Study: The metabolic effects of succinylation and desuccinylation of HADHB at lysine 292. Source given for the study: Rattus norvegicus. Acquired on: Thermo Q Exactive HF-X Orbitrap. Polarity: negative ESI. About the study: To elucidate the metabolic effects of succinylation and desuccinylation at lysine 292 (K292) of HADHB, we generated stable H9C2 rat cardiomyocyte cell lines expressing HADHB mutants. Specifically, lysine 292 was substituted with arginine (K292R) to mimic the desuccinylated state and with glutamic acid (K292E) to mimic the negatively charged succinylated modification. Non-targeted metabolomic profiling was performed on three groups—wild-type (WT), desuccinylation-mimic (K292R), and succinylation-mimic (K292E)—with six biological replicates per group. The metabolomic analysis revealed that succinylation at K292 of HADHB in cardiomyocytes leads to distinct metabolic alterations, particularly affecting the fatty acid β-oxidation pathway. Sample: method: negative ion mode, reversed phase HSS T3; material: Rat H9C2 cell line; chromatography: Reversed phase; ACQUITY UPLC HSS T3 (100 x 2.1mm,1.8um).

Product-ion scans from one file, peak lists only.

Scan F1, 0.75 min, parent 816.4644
326.757 6.4;
272.794 8.3;
270.798 18.1;
268.800 29.7;
266.805 16.5;
212.837 6.0;
210.842 12.9;
208.844 9.9;
154.879 5.4;
152.883 13.4;
150.886 14.5;
96.921 10.9;
94.924 63.4;
92.927 100.0

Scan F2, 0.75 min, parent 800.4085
330.756 3.9;
272.794 11.8;
270.798 22.0;
268.800 15.9;
266.805 5.3;
212.838 8.3;
210.842 9.1;
208.845 4.9;
154.879 7.3;
152.883 12.9;
150.886 8.7;
96.921 15.7;
94.924 75.0;
92.927 100.0

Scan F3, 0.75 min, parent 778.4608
432.726 3.5;
374.763 3.5;
270.799 5.4;
268.801 9.0;
266.802 4.9;
237.090 3.6;
212.839 3.0;
210.840 5.4;
208.843 3.9;
152.882 8.8;
150.885 8.0;
96.921 9.1;
94.924 62.6;
92.927 100.0

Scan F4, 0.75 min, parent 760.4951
432.719 5.2;
374.765 4.9;
372.764 3.5;
270.796 4.8;
268.798 11.3;
266.804 7.8;
237.091 3.7;
210.841 6.1;
208.844 5.6;
152.883 8.5;
150.885 10.6;
96.921 8.8;
94.924 59.9;
92.927 100.0

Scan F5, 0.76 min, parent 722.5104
432.725 5.2;
374.762 4.8;
372.768 5.5;
314.807 4.1;
270.799 6.1;
268.800 8.9;
266.801 5.4;
210.842 5.9;
208.845 4.2;
152.883 9.1;
150.886 9.4;
96.921 13.0;
94.924 70.0;
92.927 100.0

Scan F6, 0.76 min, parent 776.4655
432.723 3.9;
374.767 3.8;
372.766 2.9;
270.797 3.6;
268.799 7.8;
266.804 5.3;
237.092 3.2;
210.841 4.9;
208.844 4.5;
152.883 6.9;
150.886 8.2;
96.921 7.9;
94.924 56.6;
92.927 100.0

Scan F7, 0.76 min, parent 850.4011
326.761 3.2;
270.797 7.9;
268.799 14.7;
266.804 9.1;
237.091 3.3;
212.837 2.3;
210.841 6.6;
208.844 5.6;
154.879 2.2;
152.883 9.7;
150.885 10.2;
96.921 10.4;
94.924 61.8;
92.927 100.0

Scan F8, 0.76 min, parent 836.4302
328.757 3.4;
272.795 4.7;
270.798 12.3;
268.800 15.1;
266.805 7.8;
212.838 4.3;
210.842 7.9;
208.845 4.8;
154.879 3.7;
152.883 10.4;
150.886 10.2;
96.921 10.8;
94.924 66.5;
92.927 100.0

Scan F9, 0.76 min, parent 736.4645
326.762 2.3;
270.797 9.2;
268.799 14.1;
266.804 6.9;
237.091 2.4;
212.837 3.5;
210.841 8.5;
208.844 5.2;
154.879 3.1;
152.883 11.4;
150.886 10.5;
96.921 10.6;
94.924 66.9;
92.927 100.0

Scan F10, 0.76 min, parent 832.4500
326.760 3.8;
272.793 2.6;
270.797 9.4;
268.799 17.0;
266.804 12.0;
212.837 3.7;
210.841 7.7;
208.844 7.3;
154.879 2.6;
152.883 11.1;
150.885 11.6;
96.921 9.5;
94.924 60.6;
92.927 100.0

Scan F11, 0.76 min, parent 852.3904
326.756 2.6;
270.798 8.4;
268.800 14.0;
266.805 8.2;
237.091 3.7;
212.838 3.0;
210.842 6.6;
208.845 5.3;
154.879 2.5;
152.883 9.3;
150.886 9.8;
96.921 10.0;
94.924 62.2;
92.927 100.0

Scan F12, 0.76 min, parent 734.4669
326.762 2.2;
270.797 5.2;
268.799 12.6;
266.804 8.5;
237.091 3.5;
212.837 2.0;
210.841 6.6;
208.844 6.1;
154.879 1.9;
152.883 9.3;
150.886 11.4;
96.921 9.5;
94.924 60.7;
92.927 100.0

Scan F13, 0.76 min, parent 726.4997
434.718 4.4;
432.722 4.8;
374.767 5.3;
316.805 3.0;
270.797 3.8;
268.799 6.8;
266.804 3.9;
210.841 4.7;
208.844 3.2;
152.883 6.9;
150.885 7.3;
96.921 10.1;
94.924 60.5;
92.927 100.0

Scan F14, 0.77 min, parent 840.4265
272.794 3.1;
270.798 7.4;
268.800 10.3;
266.805 6.0;
237.092 3.4;
212.838 3.2;
210.842 5.3;
208.845 4.2;
154.879 2.9;
152.883 8.2;
150.885 8.4;
96.921 11.5;
94.924 64.3;
92.927 100.0

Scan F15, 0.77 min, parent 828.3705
272.794 3.3;
270.797 11.0;
268.799 14.7;
266.804 7.5;
237.091 3.2;
212.837 4.0;
210.841 8.8;
208.844 5.7;
154.879 3.5;
152.883 10.6;
150.885 9.2;
96.921 11.3;
94.924 65.2;
92.927 100.0

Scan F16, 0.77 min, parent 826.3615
326.758 3.1;
272.794 2.7;
270.799 9.8;
268.800 17.1;
266.805 8.4;
212.838 3.3;
210.842 8.6;
208.845 5.0;
154.879 3.7;
152.883 11.4;
150.886 10.5;
96.921 11.3;
94.924 62.8;
92.927 100.0

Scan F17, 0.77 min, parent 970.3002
326.762 2.0;
270.797 6.8;
268.799 11.7;
266.804 6.7;
237.091 4.5;
212.840 2.0;
210.841 5.5;
208.844 3.7;
154.879 2.4;
152.883 8.0;
150.885 8.8;
96.921 10.9;
94.924 65.4;
92.927 100.0

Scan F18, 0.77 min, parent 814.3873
328.757 5.8;
272.794 8.3;
270.798 22.1;
268.800 21.4;
266.805 10.6;
212.837 7.9;
210.842 11.8;
208.845 6.1;
154.879 5.2;
152.883 14.7;
150.886 11.6;
96.921 13.2;
94.924 71.3;
92.927 100.0

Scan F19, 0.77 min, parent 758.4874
432.718 3.4;
430.725 3.9;
372.763 4.1;
270.796 3.8;
268.803 5.9;
266.803 5.3;
237.090 3.8;
210.841 3.9;
208.844 3.8;
152.882 7.0;
150.885 7.9;
96.921 9.4;
94.924 59.1;
92.927 100.0

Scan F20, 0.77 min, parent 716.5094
432.728 3.4;
374.764 3.0;
372.770 3.4;
270.795 4.1;
268.802 7.0;
266.803 4.8;
237.090 2.7;
210.840 4.6;
208.843 3.9;
152.882 6.6;
150.885 8.1;
96.921 8.7;
94.924 55.2;
92.927 100.0

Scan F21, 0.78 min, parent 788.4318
324.764 3.1;
270.796 3.2;
268.802 3.8;
266.803 11.6;
237.090 3.5;
210.841 3.3;
208.843 5.5;
154.881 1.8;
152.882 5.3;
150.885 9.7;
124.006 1.7;
96.921 10.4;
94.924 60.8;
92.927 100.0

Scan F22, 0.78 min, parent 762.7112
434.718 3.7;
432.722 4.3;
374.768 4.3;
270.797 5.2;
268.799 9.5;
266.804 5.5;
237.091 4.0;
210.841 6.1;
208.844 4.2;
152.883 8.7;
150.885 8.5;
96.921 10.2;
94.924 63.4;
92.927 100.0

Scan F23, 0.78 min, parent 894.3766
432.726 1.4;
270.795 3.8;
268.802 5.9;
266.802 4.5;
237.090 3.1;
212.840 1.8;
210.840 3.2;
208.843 3.0;
154.880 1.7;
152.882 6.1;
150.885 7.2;
96.921 10.9;
94.924 61.7;
92.927 100.0

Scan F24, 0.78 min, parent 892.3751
432.724 2.0;
270.798 4.3;
268.800 6.6;
266.805 4.2;
237.091 3.2;
212.837 1.8;
210.842 3.9;
208.845 3.0;
154.879 2.1;
152.883 5.9;
150.886 7.0;
96.921 9.6;
94.924 62.4;
92.927 100.0

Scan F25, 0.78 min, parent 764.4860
434.722 2.8;
270.798 6.5;
268.799 8.8;
266.805 4.7;
237.092 3.5;
212.837 2.7;
210.841 5.9;
208.844 3.9;
154.879 2.9;
152.883 9.4;
150.886 9.0;
96.921 11.0;
94.924 67.2;
92.927 100.0

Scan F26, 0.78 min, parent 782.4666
432.720 3.6;
374.767 3.8;
270.797 3.8;
268.799 5.2;
266.803 3.9;
237.091 3.1;
210.841 4.0;
208.844 2.9;
154.879 2.4;
152.883 6.4;
150.885 6.4;
96.921 11.8;
94.924 64.1;
92.927 100.0

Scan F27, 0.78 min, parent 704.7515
434.716 4.3;
432.719 4.2;
374.766 5.2;
270.797 6.0;
268.798 8.0;
266.803 4.4;
237.091 4.4;
210.841 5.7;
208.844 3.7;
152.883 9.8;
150.885 8.7;
96.921 9.6;
94.924 65.9;
92.927 100.0

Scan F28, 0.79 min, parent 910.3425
270.797 4.7;
268.798 7.8;
266.803 4.7;
237.090 3.4;
210.841 4.5;
208.843 3.0;
154.881 2.0;
152.883 7.7;
150.885 6.6;
128.034 2.1;
124.006 1.8;
96.921 10.7;
94.924 63.5;
92.927 100.0

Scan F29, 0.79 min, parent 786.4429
374.764 2.5;
270.796 3.6;
268.803 5.2;
266.802 3.6;
237.090 3.3;
210.840 3.4;
208.843 3.0;
154.881 1.9;
152.883 7.1;
150.885 7.2;
128.034 2.1;
96.921 10.1;
94.924 62.7;
92.927 100.0

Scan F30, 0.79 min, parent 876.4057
272.793 2.0;
270.797 5.5;
268.798 8.8;
266.803 5.0;
237.090 3.2;
210.841 4.9;
208.844 3.4;
154.879 2.3;
152.883 8.0;
150.885 8.2;
128.035 2.7;
96.921 11.2;
94.924 63.8;
92.927 100.0

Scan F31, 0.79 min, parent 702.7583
432.722 5.7;
374.767 5.2;
372.766 3.3;
270.797 4.9;
268.799 9.1;
266.804 5.1;
237.091 3.2;
210.841 6.8;
208.844 4.6;
152.883 8.9;
150.886 9.9;
96.921 8.6;
94.924 57.0;
92.927 100.0

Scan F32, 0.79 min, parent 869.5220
270.795 5.9;
268.802 8.7;
266.802 5.1;
237.090 2.8;
212.840 2.6;
210.840 4.5;
208.843 3.3;
154.880 2.3;
152.882 7.7;
150.885 6.5;
128.034 2.3;
96.921 10.8;
94.924 65.3;
92.927 100.0

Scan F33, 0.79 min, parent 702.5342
432.727 5.0;
374.764 5.1;
372.770 2.7;
270.800 6.1;
268.801 9.8;
266.802 5.4;
212.838 2.6;
210.843 6.4;
208.845 4.5;
152.883 9.0;
150.886 9.8;
96.921 9.5;
94.924 60.6;
92.927 100.0

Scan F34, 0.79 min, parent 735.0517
328.058 3.8;
326.044 2.8;
270.796 4.1;
268.803 9.9;
266.803 7.1;
237.090 2.7;
210.841 5.8;
208.844 4.8;
152.883 8.6;
150.885 9.9;
128.035 2.9;
96.921 9.3;
94.924 61.5;
92.927 100.0

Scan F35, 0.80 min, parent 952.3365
270.799 3.1;
268.801 5.8;
266.802 3.3;
237.089 2.6;
210.840 2.9;
208.846 2.6;
154.880 1.7;
152.882 6.4;
150.885 5.6;
128.035 2.2;
124.006 1.7;
96.921 10.3;
94.924 63.1;
92.927 100.0

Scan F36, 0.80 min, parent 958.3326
270.798 3.7;
268.800 5.6;
266.806 3.6;
237.092 2.8;
210.842 3.5;
208.845 2.9;
154.879 2.0;
152.883 6.2;
150.886 6.3;
128.035 2.6;
124.007 1.6;
96.921 11.2;
94.924 64.5;
92.927 100.0

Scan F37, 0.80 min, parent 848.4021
270.797 5.3;
268.800 8.4;
266.804 5.8;
237.091 2.7;
212.837 1.8;
210.841 5.0;
208.844 3.7;
154.879 2.4;
152.883 7.7;
150.885 7.7;
128.035 2.4;
96.921 9.9;
94.924 61.5;
92.927 100.0

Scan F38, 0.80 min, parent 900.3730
270.798 5.0;
268.800 7.3;
266.805 4.2;
237.092 1.8;
212.838 2.2;
210.842 3.6;
208.845 3.1;
152.883 6.2;
150.886 6.3;
128.034 2.5;
124.007 1.7;
96.921 10.5;
94.924 64.0;
92.927 100.0

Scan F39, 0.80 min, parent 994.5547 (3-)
560.586 16.6;
550.633 17.2;
548.641 20.3;
502.626 16.9;
490.684 20.5;
444.675 16.9;
432.722 17.5;
326.761 20.0;
270.797 48.2;
268.799 100.0;
266.804 59.7;
237.092 22.7;
210.841 36.6;
208.844 29.8

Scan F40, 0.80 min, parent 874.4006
270.797 5.8;
268.798 8.5;
266.804 5.4;
237.091 2.0;
212.840 2.4;
210.841 4.8;
208.844 4.4;
154.881 2.3;
152.883 7.3;
150.885 7.4;
128.035 2.5;
96.921 10.5;
94.924 63.2;
92.927 100.0

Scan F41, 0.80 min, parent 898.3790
270.796 4.9;
268.803 7.2;
266.803 4.7;
237.091 2.4;
212.840 1.9;
210.841 3.9;
208.843 3.3;
154.880 2.3;
152.882 6.6;
150.885 7.8;
128.034 2.6;
96.921 10.6;
94.924 66.6;
92.927 100.0

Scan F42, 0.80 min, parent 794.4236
328.758 4.7;
326.758 6.3;
270.800 13.3;
268.802 26.7;
266.802 12.8;
212.839 4.3;
210.840 11.1;
208.843 7.8;
154.881 2.7;
152.882 13.3;
150.885 11.9;
96.921 9.5;
94.924 66.2;
92.927 100.0

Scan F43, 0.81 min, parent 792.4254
326.758 6.1;
324.763 3.5;
270.799 6.3;
268.801 21.2;
266.801 15.9;
212.838 2.3;
210.842 8.5;
208.845 9.0;
152.883 8.7;
150.886 13.9;
128.035 2.1;
96.921 9.0;
94.924 57.5;
92.927 100.0

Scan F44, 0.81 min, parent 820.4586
432.721 3.4;
374.768 3.7;
272.794 4.1;
270.797 11.6;
268.799 15.4;
266.804 6.8;
212.837 4.1;
210.841 7.4;
208.844 4.8;
152.883 10.5;
150.885 9.1;
96.921 10.8;
94.924 66.3;
92.927 100.0

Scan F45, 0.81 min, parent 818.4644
432.721 3.2;
374.766 3.1;
326.761 4.0;
270.797 10.4;
268.799 16.1;
266.804 7.5;
212.837 3.6;
210.841 7.9;
208.844 6.1;
152.883 10.0;
150.885 10.1;
96.921 9.6;
94.924 59.6;
92.927 100.0

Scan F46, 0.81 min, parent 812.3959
328.756 3.3;
272.794 3.6;
270.798 13.3;
268.800 16.7;
266.805 9.7;
212.838 4.3;
210.842 8.7;
208.844 6.3;
154.879 3.5;
152.883 9.8;
150.886 9.9;
96.921 10.3;
94.924 64.8;
92.927 100.0

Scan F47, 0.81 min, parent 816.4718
326.761 3.7;
272.792 3.7;
270.797 10.4;
268.798 17.3;
266.803 11.3;
212.840 3.9;
210.840 8.8;
208.844 6.9;
154.880 2.9;
152.883 10.3;
150.885 11.2;
96.921 10.5;
94.924 63.9;
92.927 100.0

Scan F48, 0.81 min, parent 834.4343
374.764 2.6;
272.796 2.3;
270.799 8.6;
268.801 13.8;
266.801 5.9;
237.092 2.3;
212.838 2.8;
210.842 6.9;
208.845 4.4;
152.883 8.6;
150.886 8.9;
96.921 10.1;
94.924 64.5;
92.927 100.0

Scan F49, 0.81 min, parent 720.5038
430.730 2.8;
374.762 3.0;
372.768 3.3;
270.798 4.9;
268.800 7.5;
266.805 5.4;
212.838 2.8;
210.842 5.9;
208.844 3.9;
152.883 7.9;
150.886 8.9;
96.921 11.1;
94.924 64.8;
92.927 100.0

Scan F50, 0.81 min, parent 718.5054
432.724 3.4;
374.761 3.0;
270.798 4.7;
268.800 8.1;
266.806 3.8;
212.837 2.4;
210.842 5.3;
208.845 4.3;
154.879 2.7;
152.883 8.2;
150.886 8.6;
96.921 9.7;
94.924 62.7;
92.927 100.0

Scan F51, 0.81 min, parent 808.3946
326.762 3.2;
324.762 2.2;
270.797 5.6;
268.800 15.6;
266.805 11.1;
237.092 2.0;
212.838 2.3;
210.841 7.9;
208.844 7.0;
152.883 9.4;
150.886 11.8;
96.921 9.4;
94.924 59.7;
92.927 100.0

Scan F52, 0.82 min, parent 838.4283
374.762 1.9;
272.796 2.7;
270.795 6.5;
268.802 10.7;
266.802 7.7;
212.839 2.8;
210.840 5.7;
208.843 4.8;
154.880 3.2;
152.882 8.0;
150.885 8.7;
96.921 10.4;
94.924 65.2;
92.927 100.0

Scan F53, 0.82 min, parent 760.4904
432.720 4.1;
374.767 3.6;
372.765 3.5;
270.797 4.8;
268.799 8.1;
266.804 5.5;
237.091 2.9;
210.841 5.1;
208.844 4.0;
152.883 7.7;
150.885 8.5;
96.921 8.9;
94.924 60.3;
92.927 100.0

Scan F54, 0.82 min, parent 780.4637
432.720 3.4;
430.726 2.2;
374.765 3.4;
372.763 2.7;
270.797 4.2;
268.799 6.7;
266.804 5.0;
210.841 4.3;
208.844 3.3;
152.883 7.4;
150.885 7.2;
96.921 10.4;
94.924 64.5;
92.927 100.0

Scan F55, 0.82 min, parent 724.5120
432.722 6.8;
374.768 7.0;
372.766 4.8;
314.811 3.7;
270.797 6.1;
268.799 10.9;
266.804 6.1;
210.841 6.5;
208.844 4.7;
152.883 8.5;
150.885 8.8;
96.921 9.8;
94.924 64.6;
92.927 100.0

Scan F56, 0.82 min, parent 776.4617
432.726 2.9;
374.761 3.1;
372.768 2.3;
270.798 4.0;
268.800 6.4;
266.805 4.4;
212.837 2.2;
210.842 3.9;
208.844 4.2;
152.883 7.2;
150.886 8.0;
96.921 10.9;
94.924 62.6;
92.927 100.0

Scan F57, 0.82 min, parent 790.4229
326.760 3.1;
324.764 3.3;
270.796 3.7;
268.802 12.3;
266.803 14.8;
212.840 2.0;
210.840 5.3;
208.843 7.7;
154.880 2.1;
152.882 7.6;
150.885 11.3;
96.921 9.7;
94.924 56.9;
92.927 100.0

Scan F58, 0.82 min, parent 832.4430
326.755 2.5;
270.797 7.0;
268.799 12.9;
266.804 7.9;
237.091 1.7;
212.837 3.0;
210.841 6.5;
208.844 5.5;
154.879 2.8;
152.883 8.9;
150.885 9.5;
96.921 10.5;
94.924 60.1;
92.927 100.0

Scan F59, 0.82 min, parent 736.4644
374.763 1.8;
372.763 1.9;
270.796 6.6;
268.803 11.1;
266.803 6.5;
212.840 2.9;
210.841 7.1;
208.844 5.4;
154.880 2.8;
152.883 10.0;
150.885 10.3;
96.921 9.7;
94.924 63.5;
92.927 100.0

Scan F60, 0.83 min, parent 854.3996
372.765 2.1;
326.756 2.1;
270.797 7.4;
268.799 10.3;
266.804 6.5;
212.837 2.3;
210.841 5.7;
208.844 4.3;
154.879 2.1;
152.883 8.2;
150.886 9.1;
96.921 10.4;
94.924 62.4;
92.927 100.0
